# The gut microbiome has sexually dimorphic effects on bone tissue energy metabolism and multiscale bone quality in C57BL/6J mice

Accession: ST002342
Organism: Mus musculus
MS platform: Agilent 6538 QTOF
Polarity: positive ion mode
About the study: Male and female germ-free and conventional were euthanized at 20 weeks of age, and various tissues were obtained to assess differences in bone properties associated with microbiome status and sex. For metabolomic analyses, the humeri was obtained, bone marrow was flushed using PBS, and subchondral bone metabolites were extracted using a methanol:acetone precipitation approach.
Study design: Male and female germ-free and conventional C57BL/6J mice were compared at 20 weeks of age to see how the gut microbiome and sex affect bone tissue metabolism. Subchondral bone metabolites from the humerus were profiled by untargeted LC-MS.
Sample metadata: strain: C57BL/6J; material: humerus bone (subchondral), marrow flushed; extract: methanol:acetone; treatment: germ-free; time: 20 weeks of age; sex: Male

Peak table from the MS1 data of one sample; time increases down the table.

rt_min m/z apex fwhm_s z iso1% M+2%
22.07 536.769 1.5e3 15 - - -
22.07 876.675 1.2e3 11 - - -
22.07 439.812 1.1e3 10 - - -
22.10 192.941 5.5e3 22 - - -
22.10 308.859 4.0e3 18 - - -
22.10 420.853 3.3e3 18 - - -
22.10 310.855 2.1e3 23 - - -
22.10 133.072 1.9e3 29 - - -
22.10 621.746 1.6e3 14 - - -
22.10 354.840 1.5e3 16 - - -
22.10 252.893 1.5e3 11 - - -
22.12 337.870 2.2e3 14 - - -
22.12 260.925 2.2e3 19 - - -
22.12 297.164 1.6e3 14 - - -
22.12 225.875 1.4e3 20 - - -
22.12 532.853 1.3e3 12 - - -
22.14 192.155 5.2e3 83 - - -
22.14 413.891 1.1e3 8 - - -
22.16 124.481 3.0e3 11 - - -
22.16 124.450 2.8e3 14 - - -
22.16 124.516 2.4e3 10 - - -
22.16 337.097 1.4e3 10 - - -
22.19 124.458 3.3e3 8 - - -
22.19 172.089 2.5e3 22 - - -
22.19 158.070 2.1e3 18 - - -
22.19 269.860 1.5e3 22 - - -
22.19 283.833 1.3e3 7 - - -
22.21 174.143 3.3e3 40 - - -
22.21 233.911 2.5e3 19 - - -
22.21 124.574 2.3e3 16 - - -
22.21 180.147 1.9e3 11 - - -
22.21 124.625 1.8e3 7 - - -
22.21 318.884 1.7e3 23 - - -
22.21 124.606 1.6e3 12 - - -
22.23 153.116 4.4e3 19 - - -
22.23 116.102 2.5e3 19 - - -
22.23 161.101 2.4e3 8 - - -
22.23 338.337 2.2e3 23 - - -
22.23 124.613 1.8e3 15 - - -
22.26 328.917 1.5e3 16 - - -
22.26 331.204 1.4e3 5 - - -
22.28 198.125 3.1e3 14 - - -
22.28 215.083 2.7e3 40 - - -
22.28 124.454 2.6e3 8 - - -
22.28 245.133 2.0e3 30 - - -
22.32 245.095 3.6e3 71 - - -
22.32 206.890 3.6e3 20 - - -
22.32 215.119 3.3e3 48 - - -
22.32 259.114 2.1e3 8 - - -
22.35 175.118 3.4e3 46 - - -
22.37 162.992 3.4e3 22 - - -
22.37 167.134 2.9e3 26 - - -
22.37 505.852 2.6e3 30 - - -
22.37 464.885 1.9e3 10 - - -
22.37 369.880 1.8e3 16 - - -
22.39 289.119 3.3e3 138 - - -
22.39 175.952 2.7e3 34 - - -
22.39 233.906 2.5e3 14 - - -
22.41 124.191 3.8e3 31 - - -
22.41 540.887 3.3e3 7 - - -
22.41 273.160 2.2e3 22 - - -
22.44 305.148 5.1e3 8 - - -
22.44 453.157 1.7e3 14 - - -
22.46 198.121 4.3e3 15 - - -
22.46 332.325 2.1e3 7 - - -
22.46 133.956 2.0e3 16 - - -
22.48 557.874 2.9e3 37 - - -
22.48 522.594 2.8e3 26 - - -
22.48 438.187 2.7e3 38 - - -
22.48 311.923 2.5e3 41 - - -
22.51 550.620 4.7e3 52 1 49 -
22.51 104.958 4.6e3 143 - - -
22.51 285.329 4.0e3 57 - - -
22.51 437.867 3.0e3 35 - - -
22.51 349.176 2.7e3 45 - - -
22.51 296.289 2.1e3 8 - - -
22.53 420.875 5.6e3 20 - - -
22.53 305.154 5.5e3 104 - - -
22.53 124.408 1.8e3 7 - - -
22.57 625.854 3.4e3 26 - - -
22.57 146.978 2.4e3 33 - - -
22.60 447.894 4.1e3 33 - - -
22.60 284.907 2.7e3 61 - - -
22.62 162.996 3.5e3 15 - - -
22.62 379.913 3.2e3 46 - - -
22.62 124.210 2.7e3 18 - - -
22.62 106.955 2.0e3 22 - - -
22.64 198.125 4.7e3 75 - - -
22.64 573.840 2.9e3 41 - - -
22.64 777.808 2.2e3 7 - - -
22.66 331.204 2.1e3 10 - - -
22.71 295.087 2.4e3 37 - - -
22.73 139.117 4.5e3 48 - - -
22.73 641.825 3.0e3 30 - - -
22.73 295.147 2.8e3 136 - - -
22.73 777.799 2.7e3 15 - - -
22.73 761.829 2.4e3 23 - - -
22.76 734.812 2.1e3 12 - - -
22.78 104.104 5.6e3 71 - - -
22.78 693.843 2.5e3 57 - - -
22.80 530.855 3.4e3 57 - - -
22.80 133.956 3.3e3 29 - - -
22.80 991.791 2.1e3 14 - - -
22.80 124.214 2.0e3 16 - - -
22.85 598.842 4.2e3 90 - - -
22.87 709.819 2.4e3 33 - - -
22.87 844.786 1.8e3 8 - - -
22.87 124.202 1.8e3 11 - - -
22.91 124.160 3.6e3 10 - - -
22.91 666.822 3.4e3 74 - - -
22.91 354.892 2.7e3 14 - - -
22.91 546.823 2.5e3 22 - - -
22.91 389.243 2.1e3 15 - - -
22.94 682.794 2.8e3 38 - - -
22.94 116.102 2.7e3 11 - - -
22.94 886.758 2.3e3 35 - - -
22.94 718.845 2.2e3 20 - - -
22.94 954.745 2.0e3 12 - - -
22.96 625.854 2.4e3 27 - - -
22.98 410.847 2.3e3 11 - - -
23.00 558.852 2.5e3 44 - - -
23.05 116.106 2.9e3 10 - - -
23.05 854.814 2.6e3 83 - - -
23.10 818.770 2.5e3 37 - - -
23.14 787.831 3.0e3 128 - - -
23.14 349.176 2.2e3 14 - - -
23.14 845.790 2.2e3 22 - - -
23.16 750.783 2.8e3 54 - - -
23.16 922.802 2.4e3 50 - - -
23.19 162.996 4.1e3 11 - - -
23.19 870.784 3.0e3 68 - - -
23.21 116.102 3.4e3 11 - - -
23.21 626.838 2.7e3 60 - - -
23.21 490.861 2.6e3 59 - - -
23.23 227.158 2.5e3 93 - - -
23.28 422.875 3.7e3 101 - - -
23.28 666.831 2.8e3 12 - - -
23.28 830.796 2.5e3 50 - - -
23.30 389.243 2.1e3 12 - - -
23.37 991.793 3.1e3 30 - - -
23.37 1006.758 2.5e3 44 - - -
23.39 447.894 3.5e3 63 - - -
23.41 880.816 3.5e3 50 - - -
23.41 762.809 3.3e3 90 - - -
23.41 1100.748 3.2e3 86 - - -
23.41 1168.731 2.8e3 54 - - -
23.41 786.826 2.6e3 44 - - -
23.41 771.845 2.3e3 42 - - -
23.41 1084.776 2.0e3 12 - - -
23.44 1042.788 5.8e3 69 - - -
23.44 812.830 3.3e3 83 - - -
23.44 948.802 3.2e3 75 - - -
23.44 802.797 2.6e3 50 - - -
23.44 703.855 2.4e3 44 - - -
23.46 1016.787 2.7e3 35 - - -
23.46 245.095 2.5e3 12 - - -
23.48 162.992 5.4e3 11 - - -
23.48 938.769 2.9e3 82 - - -
23.48 734.812 2.4e3 18 - - -
23.48 354.892 2.3e3 18 - - -
23.48 1074.739 2.1e3 29 - - -
23.48 1382.716 2.0e3 14 - - -
23.50 1110.775 4.8e3 63 - - -
23.50 1178.759 4.0e3 60 - - -
23.50 1236.719 2.3e3 33 - - -
23.53 896.785 5.3e3 93 - - -
23.55 964.772 4.8e3 86 - - -
23.55 431.913 2.5e3 33 - - -
23.55 1314.732 2.1e3 38 - - -
23.60 1032.760 3.9e3 75 - - -
23.62 694.824 3.7e3 97 - - -
23.62 1084.772 1.9e3 14 - - -
23.66 116.102 3.3e3 22 - - -
23.66 215.119 2.4e3 27 - - -
23.66 898.783 2.3e3 49 - - -
23.69 161.013 2.8e3 29 - - -
23.71 198.121 3.6e3 5 - - -
23.71 133.956 2.9e3 42 - - -
23.73 923.803 2.8e3 117 - - -
23.75 139.100 5.0e3 29 - - -
23.75 162.992 5.0e3 15 - - -
23.75 1246.746 3.2e3 69 - - -
23.75 171.182 2.4e3 30 - - -
23.78 437.183 3.7e3 54 - - -
23.80 146.978 3.4e3 87 - - -
23.80 734.802 1.9e3 11 - - -
23.82 231.053 2.7e3 23 - - -
23.82 349.176 2.4e3 22 - - -
23.84 786.826 1.8e3 11 - - -
23.87 198.125 3.6e3 14 - - -
23.87 598.833 2.3e3 15 - - -
23.91 126.969 2.3e3 10 - - -
23.91 106.955 2.3e3 10 - - -
23.94 540.887 5.9e3 18 - - -
23.94 1016.793 2.3e3 18 - - -
24.00 336.918 5.1e3 23 - - -
24.00 447.901 2.9e3 23 - - -
24.00 226.210 2.2e3 11 - - -
24.03 556.856 5.7e3 44 - - -
24.03 991.790 1.7e3 15 - - -
